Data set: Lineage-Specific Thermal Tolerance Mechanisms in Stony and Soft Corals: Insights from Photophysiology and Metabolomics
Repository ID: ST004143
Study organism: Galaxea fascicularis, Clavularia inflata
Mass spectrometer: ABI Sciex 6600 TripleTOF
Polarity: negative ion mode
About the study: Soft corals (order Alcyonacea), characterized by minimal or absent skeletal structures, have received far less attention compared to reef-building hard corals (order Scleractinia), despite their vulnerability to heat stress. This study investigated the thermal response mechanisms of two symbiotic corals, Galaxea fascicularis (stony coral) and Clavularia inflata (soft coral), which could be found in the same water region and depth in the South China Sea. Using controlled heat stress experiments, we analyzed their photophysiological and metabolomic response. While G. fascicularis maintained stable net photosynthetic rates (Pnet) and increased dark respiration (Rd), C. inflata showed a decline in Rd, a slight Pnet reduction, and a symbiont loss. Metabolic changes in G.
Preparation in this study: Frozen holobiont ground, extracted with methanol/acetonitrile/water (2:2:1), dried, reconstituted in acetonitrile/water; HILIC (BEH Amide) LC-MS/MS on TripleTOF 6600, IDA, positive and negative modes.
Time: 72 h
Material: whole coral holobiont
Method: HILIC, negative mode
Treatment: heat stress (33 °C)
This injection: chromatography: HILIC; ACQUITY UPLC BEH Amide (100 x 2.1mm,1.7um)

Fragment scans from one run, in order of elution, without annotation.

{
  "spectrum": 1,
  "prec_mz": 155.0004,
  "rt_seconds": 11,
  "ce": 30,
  "MZ": [59.0142,76.9702,136.9370],
  "int": [100,7,6]
}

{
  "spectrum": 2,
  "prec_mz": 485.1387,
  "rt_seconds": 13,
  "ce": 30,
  "MZ": [277.1428,289.0945,400.8622,400.8990,466.8809,485.1379],
  "int": [1,1,2,1,1,100]
}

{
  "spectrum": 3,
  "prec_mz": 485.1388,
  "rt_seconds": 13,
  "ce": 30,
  "MZ": [400.8674,423.2185,466.8638,483.5869,485.1400],
  "int": [2,1,1,1,100]
}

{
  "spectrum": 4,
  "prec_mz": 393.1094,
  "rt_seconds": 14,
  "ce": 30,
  "MZ": [59.0149,61.9896,121.9424,146.9637,146.9754,176.9736,196.0564,248.9778,255.2312,260.0752,265.1486,273.0963,296.8611,308.1612,374.8418,393.1106],
  "int": [4,3,1,5,1,1,1,60,4,1,7,1,2,1,3,100]
}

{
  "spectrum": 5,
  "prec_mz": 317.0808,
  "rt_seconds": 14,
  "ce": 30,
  "MZ": [59.0143,61.9886,99.9264,116.9280,146.9656,176.8979,194.9031,212.0463,236.8641,255.2357,298.8734,317.0809],
  "int": [2,93,1,11,100,3,11,3,2,5,3,64]
}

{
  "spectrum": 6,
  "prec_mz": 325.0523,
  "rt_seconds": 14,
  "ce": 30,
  "MZ": [59.0139,61.9889,183.0099,237.1938],
  "int": [80,57,100,21]
}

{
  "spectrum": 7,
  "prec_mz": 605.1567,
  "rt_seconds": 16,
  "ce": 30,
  "MZ": [61.9897,146.9646,350.1268,485.1450,605.1599],
  "int": [1,3,1,1,100]
}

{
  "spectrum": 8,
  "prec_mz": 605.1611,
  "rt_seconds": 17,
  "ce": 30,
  "MZ": [146.9652,231.9459,350.1256,605.1614],
  "int": [4,1,1,100]
}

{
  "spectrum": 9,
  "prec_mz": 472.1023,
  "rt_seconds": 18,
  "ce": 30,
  "MZ": [61.9889,116.9247,248.9767,265.1406,409.1075,410.1327],
  "int": [100,1,33,2,2,1]
}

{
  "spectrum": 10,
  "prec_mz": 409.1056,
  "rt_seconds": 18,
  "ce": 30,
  "MZ": [59.0144,265.1442,288.0805,409.1080],
  "int": [1,1,1,100]
}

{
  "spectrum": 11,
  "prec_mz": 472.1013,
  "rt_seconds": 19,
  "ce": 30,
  "MZ": [42.0024,61.9884,225.9240,248.9769,301.9322,409.1088],
  "int": [2,100,2,42,8,3]
}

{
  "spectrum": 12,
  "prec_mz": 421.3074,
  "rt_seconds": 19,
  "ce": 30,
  "MZ": [42.9978,59.0149,61.9883,80.9642,112.0437,116.9314,117.9406,146.9707,188.9425,194.9380,232.9221,248.9726,283.2651,304.8115,305.8200,306.8139,306.8309,358.8429],
  "int": [4,43,23,15,7,42,14,39,18,9,25,10,88,100,84,17,23,25]
}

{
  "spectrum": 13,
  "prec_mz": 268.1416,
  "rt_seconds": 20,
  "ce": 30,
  "MZ": [41.9997,58.0291,59.0160,60.0103,61.9878,78.9584,81.9515,84.0482,98.9557,125.0704,126.0560,143.0004,162.0252,172.1467,184.0271,223.9814],
  "int": [5,23,32,12,100,37,4,18,74,18,21,29,15,36,61,12]
}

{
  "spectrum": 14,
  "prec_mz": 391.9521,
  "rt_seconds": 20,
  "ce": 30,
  "MZ": [61.9890,78.9190,79.9563,80.9170,80.9686,96.9583,114.9239,114.9379,116.9209,146.9680,230.0377,319.9923,336.9792],
  "int": [23,81,100,69,42,75,50,47,19,93,27,32,43]
}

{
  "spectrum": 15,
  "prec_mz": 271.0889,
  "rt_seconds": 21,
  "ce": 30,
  "MZ": [79.9582,80.9646,234.8568],
  "int": [100,20,6]
}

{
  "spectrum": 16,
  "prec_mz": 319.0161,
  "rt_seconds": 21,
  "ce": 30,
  "MZ": [61.9918,79.9585,116.9285],
  "int": [38,100,53]
}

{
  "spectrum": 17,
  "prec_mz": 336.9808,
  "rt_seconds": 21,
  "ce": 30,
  "MZ": [59.0138,236.8946,255.2355],
  "int": [7,14,100]
}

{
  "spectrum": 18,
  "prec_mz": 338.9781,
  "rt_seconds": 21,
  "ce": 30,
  "MZ": [59.0116,61.9895,79.9560,96.9615,126.9042,255.2222],
  "int": [16,44,19,21,31,100]
}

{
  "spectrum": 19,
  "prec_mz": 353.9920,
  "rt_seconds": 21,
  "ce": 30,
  "MZ": [79.9550,96.9594,114.9175],
  "int": [100,73,20]
}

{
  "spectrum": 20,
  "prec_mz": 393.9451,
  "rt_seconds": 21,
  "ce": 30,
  "MZ": [61.9901,80.9159,96.9608,257.4397],
  "int": [24,14,100,33]
}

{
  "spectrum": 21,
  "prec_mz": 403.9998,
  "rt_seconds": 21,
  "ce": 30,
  "MZ": [80.9205,116.9295,146.9613],
  "int": [21,100,56]
}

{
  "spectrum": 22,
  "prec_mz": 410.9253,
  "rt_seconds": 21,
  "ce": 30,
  "MZ": [80.9174,96.9588,114.9258,116.9217,393.1215],
  "int": [50,60,22,55,100]
}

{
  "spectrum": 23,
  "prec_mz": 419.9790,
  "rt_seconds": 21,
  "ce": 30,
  "MZ": [59.0122,61.9874,79.9554,96.9580,114.9221,146.9640,383.8210],
  "int": [20,40,34,38,14,85,100]
}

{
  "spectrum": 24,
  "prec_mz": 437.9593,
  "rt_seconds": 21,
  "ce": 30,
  "MZ": [78.9187,79.9598,80.9142,96.9583,114.9258,116.9232],
  "int": [100,79,85,41,25,26]
}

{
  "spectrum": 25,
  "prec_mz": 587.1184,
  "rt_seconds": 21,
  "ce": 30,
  "MZ": [449.2129,507.1836,551.1514],
  "int": [100,18,55]
}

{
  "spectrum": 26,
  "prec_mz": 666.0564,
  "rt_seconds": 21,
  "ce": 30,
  "MZ": [666.0602],
  "int": [100]
}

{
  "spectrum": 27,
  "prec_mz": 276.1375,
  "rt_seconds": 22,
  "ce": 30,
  "MZ": [61.9890,79.9571,80.9643],
  "int": [3,100,3]
}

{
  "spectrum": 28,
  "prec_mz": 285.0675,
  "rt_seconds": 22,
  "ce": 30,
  "MZ": [79.9578,81.9523],
  "int": [100,93]
}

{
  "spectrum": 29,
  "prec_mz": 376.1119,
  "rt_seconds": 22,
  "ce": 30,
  "MZ": [43.0185,78.9235,79.9577,80.9160,80.9226,80.9674,88.0079,89.0259,96.9553,126.0543,133.0051,161.0355,161.0465,187.0464,200.0565],
  "int": [3,14,35,33,5,31,20,40,10,35,30,100,13,43,37]
}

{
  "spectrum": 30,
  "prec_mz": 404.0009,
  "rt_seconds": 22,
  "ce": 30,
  "MZ": [61.9896,78.9173,79.9585,80.9190,96.9629,223.0394],
  "int": [39,71,22,100,12,74]
}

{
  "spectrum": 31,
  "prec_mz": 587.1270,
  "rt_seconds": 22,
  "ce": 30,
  "MZ": [449.2119,465.1986,483.1699,507.1681,587.1274],
  "int": [20,27,17,19,100]
}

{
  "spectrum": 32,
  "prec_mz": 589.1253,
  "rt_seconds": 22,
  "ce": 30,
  "MZ": [449.2122,465.2122,467.2014,485.1635,553.1023,553.1469,587.2535,589.1246],
  "int": [6,5,1,1,1,5,7,100]
}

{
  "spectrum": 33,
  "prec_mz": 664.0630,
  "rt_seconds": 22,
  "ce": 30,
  "MZ": [664.0693],
  "int": [100]
}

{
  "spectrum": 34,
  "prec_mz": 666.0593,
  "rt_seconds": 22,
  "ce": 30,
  "MZ": [666.0622],
  "int": [100]
}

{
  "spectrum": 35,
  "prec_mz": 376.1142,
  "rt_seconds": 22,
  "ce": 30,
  "MZ": [43.0171,45.0341,57.9775,61.9890,65.9978,78.9189,79.9556,80.9169,80.9662,88.0049,89.0242,96.9594,98.0270,112.0396,116.9225,133.0018,136.0425,140.0327,161.0357,163.0459,168.0298,187.0509,200.0550,205.0187,214.0571,230.0377,259.0645,259.0743,286.0815],
  "int": [2,18,3,1,6,11,11,5,5,7,22,44,5,35,9,4,6,6,100,9,2,36,62,8,5,3,8,17,28]
}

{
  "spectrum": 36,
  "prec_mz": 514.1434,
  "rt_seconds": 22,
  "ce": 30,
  "MZ": [112.0363,112.0443,113.0426,138.9999,151.0012,151.0108,186.0190,218.0079,230.0076,253.0205,264.0524,276.0498,297.0027,343.0533,389.0955,422.0699],
  "int": [1,2,1,1,5,1,8,4,42,2,7,100,1,19,6,2]
}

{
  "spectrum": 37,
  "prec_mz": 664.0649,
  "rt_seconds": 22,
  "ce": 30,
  "MZ": [664.0675],
  "int": [100]
}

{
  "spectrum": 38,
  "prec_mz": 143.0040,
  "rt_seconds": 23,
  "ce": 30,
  "MZ": [59.0135,69.9742],
  "int": [15,100]
}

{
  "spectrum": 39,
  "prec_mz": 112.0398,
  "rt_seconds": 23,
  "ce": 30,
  "MZ": [65.9996],
  "int": [100]
}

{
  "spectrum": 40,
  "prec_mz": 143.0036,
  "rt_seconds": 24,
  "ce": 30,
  "MZ": [57.9754,59.0136,65.9995,69.9763],
  "int": [6,6,2,100]
}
